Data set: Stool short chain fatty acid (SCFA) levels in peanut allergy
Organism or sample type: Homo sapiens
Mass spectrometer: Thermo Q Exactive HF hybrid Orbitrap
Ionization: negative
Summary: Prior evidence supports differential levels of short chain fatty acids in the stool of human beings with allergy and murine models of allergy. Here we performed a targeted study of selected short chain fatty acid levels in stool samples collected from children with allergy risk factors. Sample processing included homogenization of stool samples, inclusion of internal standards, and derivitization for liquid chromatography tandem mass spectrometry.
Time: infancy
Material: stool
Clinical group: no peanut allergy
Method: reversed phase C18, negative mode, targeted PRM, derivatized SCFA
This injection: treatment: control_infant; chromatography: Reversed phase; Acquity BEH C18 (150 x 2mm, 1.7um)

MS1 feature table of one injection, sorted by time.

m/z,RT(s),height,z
171.019,397,6.8e3,-
482.878,397,5.4e3,-
237.908,397,5.0e3,-
155.046,397,5.0e3,-
356.925,397,4.6e3,-
268.094,398,1.2e4,-
329.090,398,4.8e3,-
199.899,398,1.1e4,-
489.830,398,6.8e3,-
344.980,398,5.1e3,-
332.933,398,4.9e3,-
226.900,398,4.7e3,-
248.891,398,4.6e3,-
392.870,398,6.6e3,-
230.766,398,5.0e3,-
326.855,398,4.8e3,-
317.893,398,4.7e3,-
174.997,399,2.0e4,-
309.964,399,1.7e4,-
181.017,399,1.0e4,-
211.046,399,7.8e3,-
299.935,399,6.2e3,-
207.984,399,5.4e3,-
292.871,399,4.9e3,-
255.011,399,5.2e3,-
222.962,400,8.8e3,-
355.856,400,6.6e3,-
280.939,400,4.8e3,-
387.877,400,4.6e3,-
249.032,400,1.7e4,-
235.963,400,4.7e3,-
224.883,400,4.7e3,-
423.844,400,4.7e3,-
174.914,400,2.3e4,-
235.862,400,1.3e4,-
180.929,400,1.1e4,-
242.876,400,6.5e3,-
290.972,400,4.8e3,-
228.994,400,4.8e3,-
227.967,401,6.1e3,-
194.966,401,5.5e3,-
288.915,401,5.4e3,-
271.051,401,4.7e3,-
280.058,401,2.2e4,-
270.029,401,6.7e3,-
363.877,401,5.6e3,-
295.882,401,5.1e3,-
166.014,401,4.8e3,-
297.048,401,8.5e3,-
235.049,401,6.6e3,-
220.913,401,5.4e3,-
483.855,401,4.9e3,-
232.987,401,4.7e3,-
207.837,402,1.5e4,-
199.899,402,1.0e4,-
265.851,402,8.5e3,-
159.102,402,8.3e3,-
317.893,402,6.3e3,-
369.923,402,6.0e3,-
209.834,402,6.0e3,-
183.913,402,5.8e3,-
160.915,402,5.2e3,-
193.926,402,5.5e3,-
366.888,403,7.2e3,-
177.952,403,6.0e3,-
226.900,403,4.7e3,-
238.047,403,9.4e3,-
164.999,403,5.0e3,-
174.997,403,2.2e4,-
235.991,403,1.2e4,-
181.016,403,1.1e4,-
400.910,403,6.1e3,-
243.011,403,6.0e3,-
196.944,403,4.8e3,-
424.206,403,4.7e3,-
432.237,403,2.2e4,1
386.232,403,1.8e4,1
422.209,403,1.1e4,-
481.878,403,5.9e3,-
423.844,403,5.4e3,-
448.220,403,5.3e3,-
385.224,404,1.3e4,-
271.902,404,6.4e3,-
169.086,404,5.0e3,-
180.813,404,7.5e3,-
427.153,404,5.5e3,-
290.950,404,5.3e3,-
303.933,404,5.2e3,-
433.838,404,4.9e3,-
189.113,404,1.3e4,-
354.896,404,6.3e3,-
364.157,404,4.9e3,-
289.891,404,4.7e3,-
391.898,404,4.6e3,-
237.956,405,4.7e3,-
154.014,405,5.8e3,-
174.915,405,2.3e4,-
250.888,405,8.0e3,-
264.063,405,5.1e3,-
235.862,405,1.3e4,-
